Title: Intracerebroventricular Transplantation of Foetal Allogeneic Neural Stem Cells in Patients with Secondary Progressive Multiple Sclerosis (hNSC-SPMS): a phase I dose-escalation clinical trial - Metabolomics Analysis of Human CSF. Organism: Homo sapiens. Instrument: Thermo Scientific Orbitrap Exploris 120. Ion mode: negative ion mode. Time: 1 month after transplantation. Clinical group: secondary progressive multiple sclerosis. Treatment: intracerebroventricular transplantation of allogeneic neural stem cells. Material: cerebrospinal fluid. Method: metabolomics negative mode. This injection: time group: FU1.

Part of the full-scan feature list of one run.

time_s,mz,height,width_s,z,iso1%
226,94.925,2.6e5,2,-,-
226,147.947,2.5e5,11,-,-
226,705.097,2.0e5,3,1,48
226,671.118,2.0e5,2,1,38
226,846.622,1.5e5,2,1,50
226,341.109,1.5e5,1,-,-
226,377.290,1.4e5,4,-,-
226,149.945,1.3e5,8,-,-
226,161.914,1.2e5,3,-,-
226,683.172,1.0e5,7,-,-
226,821.610,8.8e4,1,-,-
226,535.135,8.8e4,8,-,-
226,361.260,8.7e4,9,-,-
226,225.032,8.1e4,2,-,-
226,176.884,7.9e4,4,-,-
226,215.092,7.7e4,3,-,-
226,136.892,8.4e5,2,-,-
226,351.203,4.2e5,4,-,-
226,221.800,3.5e5,2,-,-
226,655.159,3.4e5,3,-,-
226,160.936,3.1e5,2,-,-
226,92.928,3.1e5,5,-,-
226,135.895,2.4e5,1,-,-
226,729.142,2.2e5,2,1,62
226,508.122,1.8e5,7,-,-
226,871.691,1.7e5,2,1,52
226,201.906,1.3e5,3,-,-
226,137.892,1.0e5,3,-,-
226,185.082,9.9e4,3,-,-
226,715.126,8.5e4,2,-,-
226,818.591,8.2e4,2,-,-
226,403.270,8.2e4,10,-,-
227,521.137,1.4e6,22,-,-
227,523.133,3.5e5,11,1,31
227,223.798,3.1e5,2,-,-
227,167.837,2.7e5,1,-,-
227,212.835,2.1e5,2,-,-
227,214.833,1.9e5,4,-,-
227,169.834,1.8e5,1,-,-
227,145.051,1.5e5,3,-,-
227,136.863,1.5e5,2,-,-
227,653.144,6.6e4,7,-,-
227,173.082,2.6e5,2,-,-
227,170.833,2.1e5,1,-,-
227,225.796,1.6e5,2,-,-
227,164.929,6.9e4,2,-,-
227,65.015,7.4e5,5,-,-
227,187.098,2.2e5,3,-,-
227,208.935,2.0e5,2,-,-
227,93.021,1.4e5,4,-,-
227,210.932,9.9e4,2,-,-
227,124.002,6.7e4,3,-,-
228,201.026,9.6e5,1,1,6
228,217.003,6.5e5,1,-,-
228,235.974,3.7e5,2,-,-
228,187.010,1.7e5,1,-,-
228,100.934,9.6e4,5,-,-
228,245.845,8.2e4,2,-,-
228,146.983,7.1e4,1,-,-
228,234.976,5.9e5,2,1,5
228,522.137,5.1e5,16,-,-
228,507.122,4.6e5,8,-,-
228,146.966,4.0e5,1,-,-
228,156.991,3.5e5,3,-,-
228,223.021,2.9e5,3,-,-
228,157.087,2.7e5,4,-,-
228,119.947,2.0e5,3,-,-
228,305.023,1.7e5,1,-,-
228,143.071,1.5e5,6,-,-
228,297.244,1.4e5,4,-,-
228,202.026,1.2e5,1,-,-
228,291.007,1.1e5,1,-,-
228,171.028,1.1e5,1,-,-
228,202.987,1.0e5,2,-,-
228,209.004,8.6e4,1,-,-
228,373.010,8.2e4,1,-,-
228,387.026,6.2e4,1,-,-
228,196.902,7.3e5,2,-,-
228,272.883,3.7e5,1,-,-
228,149.061,2.4e5,5,-,-
228,269.212,2.3e5,6,-,-
228,315.181,7.4e4,1,-,-
228,171.103,3.3e5,5,1,8
228,274.879,2.7e5,3,-,-
228,242.176,1.3e5,1,-,-
228,185.118,1.2e5,6,-,-
228,199.897,9.4e4,1,-,-
228,343.212,9.1e4,1,-,-
229,200.893,1.2e6,1,-,-
229,277.874,5.4e5,1,-,-
229,278.870,3.2e5,1,1,19
229,118.924,3.2e5,1,-,-
229,176.949,3.0e5,2,-,-
229,122.970,1.8e5,1,-,-
229,311.169,1.6e5,1,-,-
229,122.072,1.3e5,2,-,-
229,174.954,9.3e4,2,-,-
229,199.134,9.0e4,3,-,-
229,416.815,7.4e4,1,-,-
229,96.960,1.2e6,2,-,-
229,136.892,9.6e5,4,-,-
229,98.972,9.4e5,2,-,-
229,178.945,4.7e5,2,-,-
229,135.895,3.8e5,2,-,-
229,180.941,2.8e5,1,-,-
229,96.976,1.8e5,2,-,-
229,156.997,1.6e5,2,-,-
229,132.900,1.4e5,3,-,-
229,356.848,1.3e5,1,-,-
229,158.993,1.3e5,2,-,-
229,316.890,1.3e5,3,1,21
229,213.150,1.2e5,1,-,-
229,436.821,1.1e5,1,-,-
229,202.929,1.1e5,2,-,-
229,240.908,9.4e4,2,-,-
229,161.914,7.3e4,1,-,-
229,236.916,2.7e5,2,-,-
229,238.912,2.4e5,2,-,-
229,143.108,1.2e5,2,-,-
229,216.909,1.2e5,2,-,-
229,137.892,1.0e5,5,-,-
229,292.900,9.6e4,2,-,-
229,238.891,8.5e4,2,-,-
229,173.009,7.6e4,2,-,-
229,260.873,7.6e4,2,-,-
229,372.862,7.3e4,2,-,-
229,236.879,7.0e4,4,-,-
229,317.922,6.9e4,2,-,-
229,256.922,6.4e4,1,-,-
229,244.939,6.2e4,1,-,-
229,157.123,4.5e5,2,1,9
229,352.856,2.9e5,2,1,21
229,290.903,1.5e5,1,-,-
229,325.184,8.5e4,2,-,-
229,258.918,7.0e4,2,-,-
229,237.916,6.6e4,1,-,-
230,257.176,4.9e5,1,1,14
230,88.988,4.4e5,6,-,-
230,238.870,1.4e5,6,-,-
230,337.797,6.3e4,2,-,-
230,171.139,4.3e5,2,1,13
230,191.020,1.9e5,7,-,-
230,103.957,8.9e4,10,-,-
230,340.796,7.7e4,4,-,-
230,242.873,7.5e4,6,-,-
230,237.871,1.5e5,8,-,-
230,234.872,1.2e5,11,-,-
230,271.228,1.0e5,3,-,-
230,203.869,8.1e4,4,-,-
230,239.871,8.0e4,5,-,-
230,205.867,7.7e4,5,-,-
230,236.870,7.1e4,15,-,-
231,240.871,1.8e5,14,-,-
231,132.929,1.9e5,6,-,-
231,185.155,1.2e5,6,-,-
231,130.931,4.0e5,6,-,-
231,94.981,2.7e5,2,-,-
231,114.936,5.8e5,9,-,-
231,272.883,5.5e5,11,-,-
231,99.006,2.7e5,9,-,-
231,116.934,2.4e5,8,-,-
231,273.883,1.2e5,10,-,-
231,196.910,7.4e4,13,-,-
232,192.911,2.3e5,14,-,-
232,593.479,6.9e4,2,1,43
232,383.190,3.0e5,3,1,21
232,329.270,9.6e4,3,-,-
232,208.935,9.0e4,8,-,-
232,328.984,7.0e4,7,-,-
232,195.906,6.8e5,14,-,-
232,199.170,2.0e5,2,-,-
232,172.958,3.0e5,12,-,-
232,379.252,1.1e5,3,-,-
232,365.267,6.4e4,3,-,-
233,196.904,6.9e4,8,-,-
233,339.003,1.0e5,9,-,-
233,176.895,8.3e4,7,-,-
233,78.919,4.5e5,2,-,-
233,213.186,1.1e5,3,-,-
233,225.186,1.1e5,2,-,-
234,181.009,1.2e5,11,-,-
235,350.860,6.8e4,8,-,-
235,222.937,6.2e4,11,-,-
236,595.494,1.0e5,4,-,-
236,227.202,2.5e5,18,-,-
236,133.014,6.4e4,15,-,-
236,239.202,6.5e4,6,-,-
236,88.988,2.0e5,2,-,-
238,103.040,2.6e5,2,-,-
238,161.100,1.3e5,15,-,-
239,389.077,9.8e4,36,-,-
239,78.959,8.7e4,19,-,-
240,96.970,3.5e5,27,-,-
240,93.021,1.4e5,39,-,-
241,96.960,4.0e5,8,-,-
241,196.895,6.5e4,9,-,-
241,294.831,9.0e4,9,-,-
242,65.015,4.9e5,5,-,-
242,216.854,3.1e5,11,-,-
242,191.020,2.4e5,13,1,8
